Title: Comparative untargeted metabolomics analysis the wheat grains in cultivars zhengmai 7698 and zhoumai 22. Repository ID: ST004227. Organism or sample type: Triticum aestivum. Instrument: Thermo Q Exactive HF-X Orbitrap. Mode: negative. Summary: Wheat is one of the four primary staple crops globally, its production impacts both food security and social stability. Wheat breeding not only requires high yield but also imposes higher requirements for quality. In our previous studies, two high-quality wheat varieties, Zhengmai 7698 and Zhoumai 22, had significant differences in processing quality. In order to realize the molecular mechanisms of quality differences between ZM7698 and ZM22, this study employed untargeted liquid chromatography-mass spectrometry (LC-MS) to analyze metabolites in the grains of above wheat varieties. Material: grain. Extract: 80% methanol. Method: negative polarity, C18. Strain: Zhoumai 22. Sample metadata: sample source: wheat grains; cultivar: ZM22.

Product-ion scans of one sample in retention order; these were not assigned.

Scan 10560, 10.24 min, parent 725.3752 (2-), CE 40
406.9713: 11, 384.9361: 22, 316.9482: 42, 300.9989: 33, 300.9502: 11, 295.2275: 11, 248.9602: 31, 221.6726: 14, 221.6520: 23, 213.3096: 10, 180.9728: 10, 164.0624: 12, 152.9948: 18, 112.9846: 100

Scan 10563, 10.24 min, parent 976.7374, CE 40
976.7377: 78, 760.1639: 3, 713.6360: 3, 710.0363: 6, 310.9777: 3, 301.0012: 20, 279.2330: 100, 276.0973: 4, 255.2330: 45, 255.2045: 6, 172.8398: 3, 152.9965: 5, 85.0048: 3, 78.9577: 19

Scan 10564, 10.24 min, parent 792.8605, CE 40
471.8190: 20, 300.9799: 48, 215.9098: 100, 215.8831: 80, 146.0484: 19, 132.9576: 17, 112.9855: 28, 59.9286: 20

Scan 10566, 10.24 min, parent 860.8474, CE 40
710.2151: 19, 643.5616: 12, 300.9775: 58, 282.2553: 29, 281.2494: 53, 280.2401: 42, 279.2363: 46, 241.0122: 54, 179.9414: 13, 152.9967: 34, 96.9692: 30, 78.9579: 100

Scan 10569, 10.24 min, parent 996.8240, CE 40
560.2748: 29, 467.2681: 24, 360.9299: 25, 323.1666: 27, 300.9946: 100, 276.8413: 26, 241.1105: 25

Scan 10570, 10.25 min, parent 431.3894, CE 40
431.3907: 100, 389.3804: 5, 311.6675: 2, 301.0063: 5, 300.9695: 3, 282.9999: 2, 226.9657: 11, 165.0556: 4, 158.9780: 13, 153.9093: 2, 152.9949: 5, 130.9825: 5, 114.9877: 2, 80.0902: 2

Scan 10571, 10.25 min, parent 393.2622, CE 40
393.2635: 49, 325.2751: 100, 325.1873: 7, 324.9684: 18, 324.9278: 5, 301.0006: 10, 281.2885: 13, 79.9564: 4, 78.9584: 7

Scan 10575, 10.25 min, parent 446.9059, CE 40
310.9358: 7, 301.0121: 3, 300.9723: 3, 242.9431: 41, 186.9395: 2, 174.9816: 2, 174.9554: 100, 146.9959: 2, 146.9602: 53, 130.9658: 2, 123.0844: 1, 118.9664: 4, 69.9312: 1, 52.9146: 1

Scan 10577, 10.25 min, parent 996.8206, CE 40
638.5134: 30, 301.0169: 27, 300.9828: 100, 85.9903: 25

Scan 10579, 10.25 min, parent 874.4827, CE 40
301.0140: 11, 300.9735: 22, 235.8531: 7, 213.9117: 21, 213.8857: 100, 95.9416: 6

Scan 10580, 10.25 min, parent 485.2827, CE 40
485.2832: 100, 439.3316: 5, 300.9994: 22, 280.9233: 5, 214.0344: 63, 102.9561: 5, 62.9632: 5

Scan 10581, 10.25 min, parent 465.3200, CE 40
465.3262: 37, 397.3318: 100, 397.2431: 14, 323.9795: 7, 311.2299: 7, 301.0010: 44, 258.2653: 7, 90.9333: 9
